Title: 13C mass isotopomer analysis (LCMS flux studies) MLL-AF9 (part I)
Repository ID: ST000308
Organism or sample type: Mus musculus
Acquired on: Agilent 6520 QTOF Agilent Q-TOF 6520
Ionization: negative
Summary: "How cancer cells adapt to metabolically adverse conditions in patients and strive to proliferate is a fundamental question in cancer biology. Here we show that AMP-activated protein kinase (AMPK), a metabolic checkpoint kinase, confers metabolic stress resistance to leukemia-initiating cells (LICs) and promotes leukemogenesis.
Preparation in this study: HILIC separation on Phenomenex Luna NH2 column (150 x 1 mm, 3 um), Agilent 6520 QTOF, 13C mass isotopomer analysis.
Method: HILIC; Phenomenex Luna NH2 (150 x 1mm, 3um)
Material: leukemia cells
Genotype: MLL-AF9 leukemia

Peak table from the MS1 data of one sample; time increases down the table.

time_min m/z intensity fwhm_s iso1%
0.13 274.053 1.2e3 9 -
0.19 134.894 3.9e3 9 -
0.19 136.891 2.0e3 6 -
0.21 466.156 1.7e3 8 -
0.26 329.092 1.7e3 54 -
0.39 261.055 1.8e3 68 -
0.41 670.594 1.2e3 8 -
0.43 600.232 1.7e3 86 -
0.46 345.091 2.5e3 28 -
0.51 347.091 1.2e3 27 -
0.53 465.156 5.0e3 26 38
0.54 443.237 1.8e3 7 -
0.56 330.080 1.5e3 51 -
0.56 794.557 1.4e3 80 -
0.58 271.151 1.3e3 30 -
0.61 666.299 2.0e3 46 -
0.63 443.230 2.0e3 7 -
0.63 860.640 1.3e3 79 -
0.64 289.058 2.5e3 28 -
0.64 466.159 2.0e3 6 -
0.69 401.046 1.5e3 62 -
0.69 330.968 1.2e3 8 -
0.76 329.088 1.6e3 12 -
0.78 871.673 1.4e3 86 -
0.79 504.098 1.3e3 69 -
0.84 443.237 2.0e3 15 -
0.91 581.074 1.9e3 53 42
0.91 466.150 1.9e3 37 -
0.91 326.035 1.8e3 75 -
0.93 331.097 1.4e3 22 -
0.98 121.029 1.4e3 85 -
1.04 850.661 1.8e3 70 -
1.06 801.503 1.6e3 81 -
1.08 802.499 1.9e3 45 48
1.08 326.037 1.5e3 13 -
1.08 208.933 1.3e3 77 -
1.09 696.176 1.9e3 50 -
1.11 645.452 1.4e3 71 -
1.16 656.571 1.8e3 10 -
1.16 257.923 1.7e3 21 -
